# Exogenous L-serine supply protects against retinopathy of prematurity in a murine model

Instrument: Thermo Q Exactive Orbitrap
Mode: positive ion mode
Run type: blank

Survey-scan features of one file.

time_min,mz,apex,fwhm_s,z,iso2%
2.99,78.3581,2.1e4,10,-,-
2.99,179.1424,2.1e4,10,-,-
2.99,293.1735,2.0e4,16,-,-
2.99,197.1528,1.9e4,24,-,-
2.99,191.1423,1.7e4,14,-,-
2.99,309.2048,1.6e4,11,-,-
3.01,225.1952,4.4e4,8,-,-
3.01,302.8192,4.3e4,10,-,-
3.01,187.1257,4.0e4,14,-,-
3.01,305.9129,3.9e4,10,-,-
3.01,175.1475,3.7e4,11,-,-
3.01,317.2098,3.6e4,11,-,-
3.01,106.0322,3.6e4,11,-,-
3.01,105.0700,3.5e4,26,-,-
3.01,107.0856,3.5e4,35,-,-
3.01,163.1111,3.2e4,10,-,-
3.01,235.1684,3.2e4,18,-,-
3.01,135.0802,3.0e4,38,-,-
3.01,305.0098,2.9e4,7,-,-
3.01,299.1993,2.9e4,18,-,-
3.01,125.0959,2.8e4,17,-,-
3.01,137.1321,2.7e4,8,-,-
3.01,267.1944,2.7e4,11,-,-
3.01,93.0702,2.6e4,24,-,-
3.01,213.1477,2.1e4,15,-,-
3.01,292.2007,2.0e4,9,-,-
3.01,170.1533,2.0e4,10,-,-
3.01,365.8456,1.9e4,18,-,-
3.01,161.1319,1.9e4,17,-,-
3.04,193.1216,4.4e4,14,-,-
3.04,270.9442,4.3e4,8,-,-
3.04,137.0957,4.0e4,26,-,-
3.04,209.1164,3.6e4,12,-,-
3.04,194.1532,3.4e4,199,-,-
3.04,137.0594,3.3e4,10,-,-
3.04,139.1114,2.9e4,21,-,-
3.04,408.8701,2.9e4,16,-,-
3.04,269.1737,2.9e4,13,-,-
3.04,161.0196,2.9e4,10,-,-
3.04,149.0956,2.7e4,18,-,-
3.04,214.1792,2.7e4,10,-,-
3.04,344.2054,2.7e4,11,-,-
3.04,151.1112,2.7e4,27,-,-
3.04,301.2150,2.5e4,17,-,-
3.04,207.0562,2.5e4,8,-,-
3.04,269.9313,2.3e4,7,-,-
3.04,281.1736,2.2e4,7,-,-
3.04,367.8439,1.9e4,14,-,-
3.04,356.2420,1.7e4,8,-,-
3.04,293.1948,1.3e4,5,-,-
3.06,109.0649,4.3e4,22,-,-
3.06,101.0599,4.3e4,23,-,-
3.06,125.0151,4.2e4,8,-,-
3.06,153.0905,4.1e4,31,-,-
3.06,200.1637,3.6e4,6,-,-
3.06,179.1060,3.3e4,26,-,-
3.06,173.1643,3.2e4,8,-,-
3.06,139.0750,3.0e4,36,-,-
3.06,255.1217,2.8e4,7,-,-
3.06,253.1788,2.7e4,17,-,-
3.06,251.1632,2.5e4,26,-,-
3.06,141.0906,2.3e4,38,-,-
3.06,221.1528,2.3e4,14,-,-
3.06,147.1163,1.9e4,14,-,-
3.06,177.0904,1.7e4,12,-,-
3.09,87.0557,4.3e4,7,-,-
3.09,420.0073,3.0e4,6,-,-
3.09,155.0697,2.9e4,385,-,-
3.09,269.2100,2.6e4,20,-,-
3.09,173.1183,2.0e4,9,-,-
3.09,249.1476,1.4e4,20,-,-
3.11,211.0956,4.3e4,8,-,-
3.11,181.0641,3.9e4,8,-,-
3.11,173.0802,3.6e4,9,-,-
3.11,358.0436,3.1e4,6,-,-
3.11,343.0382,2.9e4,6,-,-
3.11,408.1673,2.7e4,5,-,-
3.11,553.1173,2.6e4,5,-,-
3.11,267.1580,2.5e4,16,-,-
3.11,216.1950,2.4e4,6,-,-
3.11,127.1116,2.3e4,14,-,-
3.11,190.1255,2.2e4,11,-,-
3.11,111.0441,1.8e4,38,-,-
3.11,171.1010,1.6e4,8,-,-
3.11,247.1319,1.4e4,9,-,-
3.11,152.9479,1.3e4,29,-,-
3.11,198.1480,1.2e4,50,-,-
3.13,224.0828,2.3e4,7,-,-
3.13,272.2572,1.8e4,12,-,-
3.13,183.1373,1.6e4,24,-,-
3.13,251.1994,1.0e4,7,-,-
3.15,115.0754,3.8e4,31,-,-
3.15,326.2524,3.0e4,9,-,-
3.15,158.0807,2.8e4,7,-,-
3.15,201.1047,2.7e4,7,-,-
3.15,179.0632,2.6e4,8,-,-
3.15,265.1425,2.3e4,8,-,-
3.15,212.0190,2.2e4,7,-,-
3.15,151.0111,1.1e4,14,-,-
3.17,145.0139,4.2e4,5,-,-
3.17,396.0767,3.4e4,8,-,-
3.17,107.0704,3.1e4,13,-,-
3.17,334.8976,2.9e4,10,-,-
3.17,213.1589,2.8e4,10,-,-
3.17,255.1580,2.7e4,14,-,-
3.17,225.1589,1.8e4,7,-,-
3.17,220.9501,1.8e4,8,-,-
3.17,186.1481,1.5e4,10,-,-
3.17,398.0749,1.3e4,5,-,-
3.17,460.0385,1.3e4,10,-,-
3.17,215.1633,1.2e4,7,-,-
3.17,157.0854,1.1e4,28,-,-
3.19,218.9546,3.5e4,10,-,-
3.19,247.9609,2.7e4,9,-,-
3.19,174.1119,2.4e4,11,-,-
3.19,167.0697,2.0e4,8,-,-
3.19,200.0936,1.8e4,5,-,-
3.19,336.8947,1.5e4,9,-,-
3.19,253.9316,1.5e4,7,-,-
3.19,158.0959,1.4e4,13,-,-
3.19,168.1377,8.6e3,8,-,-
3.22,233.1740,9.3e3,8,-,-
3.22,185.1529,7.7e3,8,-,-
3.24,230.2470,3.7e4,9,-,-
3.24,295.2105,2.6e4,8,-,-
3.24,99.0443,2.1e4,24,-,-
3.24,219.8983,2.0e4,25,-,-
3.24,201.1589,1.9e4,8,-,-
3.24,113.0962,1.8e4,13,-,-
3.24,227.1632,1.4e4,16,-,-
3.24,348.9133,1.3e4,7,-,-
3.24,164.1064,1.2e4,12,-,-
3.24,184.1113,9.7e3,11,-,-
3.24,245.1373,8.5e3,8,-,-
3.26,246.2418,2.9e4,8,-,-
3.26,142.1223,2.7e4,32,-,-
3.26,227.1269,2.5e4,14,-,-
3.26,456.3149,1.8e4,8,-,-
3.26,283.2369,1.8e4,7,-,-
3.26,199.0956,9.9e3,15,-,-
3.26,151.1476,9.3e3,9,-,-
3.26,146.0596,8.4e3,8,-,-
3.28,154.1221,3.5e4,206,-,-
3.28,95.0494,1.7e4,23,-,-
3.28,152.0160,1.5e4,8,-,-
3.28,210.1116,1.3e4,7,-,-
3.28,168.0650,1.2e4,5,-,-
3.28,182.1169,1.0e4,17,-,-
3.30,165.0905,3.8e4,15,-,-
3.30,244.2261,3.6e4,11,-,-
3.30,211.1320,3.6e4,38,-,-
3.30,218.1377,3.3e4,8,-,-
3.30,331.1890,1.8e4,8,-,-
3.30,184.1325,1.3e4,22,-,-
3.32,255.9206,2.8e4,7,-,-
3.32,131.1064,1.8e4,8,-,-
3.32,151.9651,1.1e4,5,-,-
3.32,191.1269,1.0e4,5,-,-
3.32,312.8811,7.5e3,9,-,-
3.35,147.0548,3.8e4,9,-,-
3.35,237.1686,3.7e4,7,-,-
3.35,398.2733,3.3e4,4,-,-
3.35,185.1278,3.2e4,11,-,-
3.35,158.1170,3.2e4,16,-,-
3.35,325.2206,2.7e4,7,-,-
3.35,149.0130,2.2e4,26,-,-
3.35,221.1098,2.2e4,9,-,-
3.35,284.3299,2.1e4,12,-,-
3.35,229.1426,2.1e4,31,-,-
3.35,187.1434,1.7e4,16,-,-
3.35,241.1424,1.1e4,18,-,-
3.35,234.9110,9.4e3,20,-,-
3.37,153.0766,4.3e4,7,-,-
3.37,198.1844,4.2e4,5,-,-
3.37,129.0656,3.9e4,5,-,-
3.37,99.0919,3.8e4,7,-,-
3.37,180.1740,3.6e4,5,-,-
3.37,215.9774,3.4e4,9,-,-
3.37,143.0812,3.4e4,11,-,-
3.37,151.1225,3.3e4,17,-,-
3.37,168.1125,3.3e4,5,-,-
3.37,175.1322,3.3e4,8,-,-
3.37,155.1061,3.2e4,25,-,-
3.37,163.0972,3.2e4,13,-,-
3.37,138.1023,2.9e4,5,-,-
3.37,195.0868,2.8e4,13,-,-
3.37,115.0502,2.6e4,16,-,-
3.37,117.1021,2.3e4,32,-,-
3.37,184.1072,2.2e4,7,-,-
3.37,150.1020,2.2e4,18,-,-
3.37,277.1787,2.1e4,8,-,-
3.37,102.0551,2.1e4,26,-,-
3.37,100.0395,2.1e4,13,-,-
3.37,124.1118,1.9e4,11,-,-
3.37,141.1019,1.7e4,12,-,-
3.37,170.1169,1.6e4,42,-,-
3.37,692.4023,1.2e4,5,-,-
3.37,168.1013,1.1e4,18,-,-
3.37,166.1221,9.4e3,5,-,-
3.37,90.0553,8.6e3,13,-,-
